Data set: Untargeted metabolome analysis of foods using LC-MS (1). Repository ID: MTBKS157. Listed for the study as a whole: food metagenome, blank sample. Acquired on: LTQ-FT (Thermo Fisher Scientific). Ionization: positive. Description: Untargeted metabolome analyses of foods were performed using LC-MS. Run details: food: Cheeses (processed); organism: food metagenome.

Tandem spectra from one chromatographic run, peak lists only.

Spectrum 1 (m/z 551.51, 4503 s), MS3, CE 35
239.1551 999
267.0027 190
289.3132 476
295.2281 244
483.7075 151

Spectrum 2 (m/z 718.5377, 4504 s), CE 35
577.5066 999

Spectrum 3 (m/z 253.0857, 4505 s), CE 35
141.0631 50
145.0746 31
151.0453 999
151.9660 118
165.1077 61
167.1484 55
169.1265 45
179.1682 88
185.1432 62
197.1055 128
207.1288 73
209.0336 35
217.1617 133
225.0502 311
235.1378 409
238.1715 162
253.0867 690

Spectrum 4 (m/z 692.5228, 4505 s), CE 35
551.5275 999

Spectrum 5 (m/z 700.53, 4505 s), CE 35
337.3834 234
364.3228 999
682.4728 72

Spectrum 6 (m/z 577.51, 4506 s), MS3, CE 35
164.9812 44
171.0374 33
201.1641 36
237.2539 174
239.0503 417
247.2689 417
251.7762 75
263.1596 43
265.3262 999
266.5107 76
283.4130 54
321.3082 162
348.9343 90
503.6662 436

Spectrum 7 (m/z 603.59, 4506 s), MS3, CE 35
195.2142 37
205.5001 36
247.1134 422
261.4722 57
265.2209 999
321.3265 262
323.4285 77
339.4275 205
355.5846 95
455.3224 33
483.5535 52
511.6682 131
529.5638 158
547.6258 125

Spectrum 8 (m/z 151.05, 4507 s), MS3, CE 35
68.9385 999

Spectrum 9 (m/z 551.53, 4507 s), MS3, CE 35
169.5345 433
193.3854 805
211.2889 933
239.0943 999
249.0813 242
297.3432 165
314.7930 184

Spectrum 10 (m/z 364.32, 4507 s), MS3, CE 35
266.3641 999

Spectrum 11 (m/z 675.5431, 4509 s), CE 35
227.1401 37
320.0184 275
327.2778 120
415.4376 112
506.2643 230
581.1015 54
590.6259 143
597.9066 111
598.9022 40
607.8474 240
615.6047 125
617.5390 482
643.4401 280
657.3760 999

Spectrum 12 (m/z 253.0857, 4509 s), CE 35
105.0026 47
120.9594 35
128.9235 89
134.9569 40
150.9301 999
151.9780 69
197.1012 57
207.1824 68
211.1064 37
225.0717 165
235.0995 488
238.2551 135
238.9403 67

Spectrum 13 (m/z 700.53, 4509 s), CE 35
337.3736 158
362.2491 31
364.2992 999
390.7097 45
682.6437 68

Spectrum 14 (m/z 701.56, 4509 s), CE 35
337.2358 188
338.3828 121
364.3565 999
365.3677 450
576.6224 31
682.6480 59
683.5242 158
684.4531 32

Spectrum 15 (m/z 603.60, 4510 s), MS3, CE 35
205.2354 42
223.3313 64
262.1780 54
265.3284 999
285.3397 250
321.6846 49
323.5782 87
337.4153 42
339.2538 145
493.8734 44
511.6368 66
529.6288 185
547.4533 144
565.8283 72

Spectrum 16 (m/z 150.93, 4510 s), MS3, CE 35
68.9399 799
94.9468 999

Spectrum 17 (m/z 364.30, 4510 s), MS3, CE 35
266.3750 999

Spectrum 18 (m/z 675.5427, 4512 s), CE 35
308.1286 77
344.2994 52
408.6508 126
422.1857 46
499.4285 91
501.4585 142
529.5844 142
534.7684 177
546.6120 31
590.0512 233
598.5313 61
601.6077 100
603.9783 80
615.2966 54
642.5658 84
657.5512 999

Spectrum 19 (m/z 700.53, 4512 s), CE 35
337.3007 200
362.2426 32
364.2709 999
559.6133 35
682.4611 146

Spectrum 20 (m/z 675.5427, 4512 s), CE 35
229.8385 278
245.2925 303
351.1807 112
369.8932 144
422.3926 116
437.2760 371
495.5142 443
496.4101 176
510.3312 188
517.4749 199
527.5782 166
593.7736 155
595.4788 210
618.4018 554
632.3817 208
657.8661 999
658.6224 969
659.5233 122

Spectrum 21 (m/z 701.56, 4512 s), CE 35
266.3314 95
326.3559 30
338.8256 71
364.3184 999
365.4026 511
431.3134 30
481.7730 59
534.4405 50
548.6590 54
553.8168 103
560.5178 74
573.1151 52
586.2432 75
645.4681 120
682.5771 45
683.7361 306

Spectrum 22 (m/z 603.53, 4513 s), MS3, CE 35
181.1105 59
195.1418 131
205.1446 60
247.2278 131
265.2977 999
285.2699 42
303.6056 77
321.2841 234
339.2845 141
387.3337 121
401.5605 34
445.3502 43
529.7781 113
547.6253 46

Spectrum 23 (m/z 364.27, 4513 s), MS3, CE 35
266.3020 999

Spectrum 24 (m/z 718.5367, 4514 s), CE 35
577.5515 857
578.5295 999

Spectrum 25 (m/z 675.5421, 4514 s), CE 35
243.2409 39
321.0541 36
375.4070 71
387.3588 72
480.1115 149
492.8579 65
498.4437 59
499.6644 124
500.9333 31
516.6654 72
522.0151 81
544.0995 67
587.6641 39
596.4114 34
606.7261 35
626.3922 32
639.4589 109
640.1027 75
649.4138 74
657.4970 999

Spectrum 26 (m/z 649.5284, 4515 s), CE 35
182.9492 154
184.1870 999
401.4777 303
433.4575 246
460.9128 178
519.3835 790
631.6500 377

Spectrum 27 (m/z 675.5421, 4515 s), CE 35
346.7595 280
397.2812 32
438.3030 36
463.4114 97
497.2228 79
500.2850 113
518.2356 69
535.5883 112
575.8055 160
586.6830 71
610.0215 134
631.4473 66
638.5745 197
642.5244 88
645.5467 50
647.3830 130
649.2191 42
658.1658 999
658.7923 176

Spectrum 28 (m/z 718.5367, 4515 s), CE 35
419.4663 31
577.6841 211
578.5453 999
579.6097 763
701.4695 38
702.2955 58

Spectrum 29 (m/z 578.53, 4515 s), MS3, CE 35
164.6738 31
177.2037 63
189.2841 63
191.2088 35
205.3253 58
221.1979 82
237.1380 215
239.1152 182
247.3481 243
265.3163 999
266.3269 171
321.5807 227
322.3690 45
503.2152 88
503.8426 121
521.6645 33

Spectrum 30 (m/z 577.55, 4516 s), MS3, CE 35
219.3186 153
221.3707 153
237.3611 92
239.2473 437
247.3617 110
265.3035 999
321.3027 286
391.8570 389
521.2948 55

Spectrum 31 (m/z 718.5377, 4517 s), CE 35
577.5489 999
578.6053 877

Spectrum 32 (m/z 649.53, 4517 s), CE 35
184.1463 999
195.9841 79
215.0652 185
310.3615 73
339.3623 133
362.3217 42
368.7965 58
393.1631 66
412.9019 144
511.5510 205
589.0617 56
605.2115 292
613.0644 59
615.4078 39
631.5228 516
632.7594 134

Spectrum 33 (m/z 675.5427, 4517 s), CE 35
236.8587 146
262.9195 126
339.1989 191
340.3745 131
359.0702 140
379.9277 126
415.4881 190
430.1294 134
464.1010 241
513.5744 117
514.5493 99
535.4985 111
562.9101 192
578.0196 658
587.6577 193
601.7092 105
622.5637 161
623.3840 53
630.1274 193
635.3830 168
643.8245 400
657.6824 999
658.5981 872
659.8768 234

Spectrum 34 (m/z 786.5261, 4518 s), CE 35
596.4352 31
601.6722 999
641.6955 32
645.6588 36
693.0529 35
740.9410 65
767.8712 46
768.7375 39

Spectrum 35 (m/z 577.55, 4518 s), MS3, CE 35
176.8257 32
223.2739 36
237.2009 122
239.0233 383
247.2068 262
265.3336 999
283.1429 44
313.5832 35
321.1682 106
339.6431 55
340.4628 43
451.9061 78
503.7230 375

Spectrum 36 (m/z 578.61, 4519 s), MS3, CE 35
165.0260 44
172.9549 86
187.2509 46
188.2991 68
201.1083 119
203.1957 168
205.0471 52
216.3329 40
222.3803 61
237.1713 94
239.2454 240
239.9613 37
247.2325 261
248.0556 258
250.0194 41
265.3241 999
266.2077 364
267.0255 59
293.3737 103
297.3634 89
298.5090 109
321.4819 124
322.5031 95
323.4007 86
337.4569 36
339.4210 70
503.5810 234
504.6615 91
506.9387 32

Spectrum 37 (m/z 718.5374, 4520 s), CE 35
577.5705 999
578.6153 479

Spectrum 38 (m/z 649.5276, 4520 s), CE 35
184.0620 999
295.2761 35
379.4323 72
456.3046 31
457.3619 31
460.0732 82
461.3821 79
490.2609 85
535.2447 35
589.6757 156
603.2525 72
603.9083 163
604.7486 169
613.2756 30
623.6260 33
631.2665 344
631.9490 109
632.5690 61

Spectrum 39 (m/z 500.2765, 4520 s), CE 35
267.2397 35
285.3438 47
359.2593 391
482.2381 999

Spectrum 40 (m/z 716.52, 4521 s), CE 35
575.4875 999
698.4775 45
699.3790 48
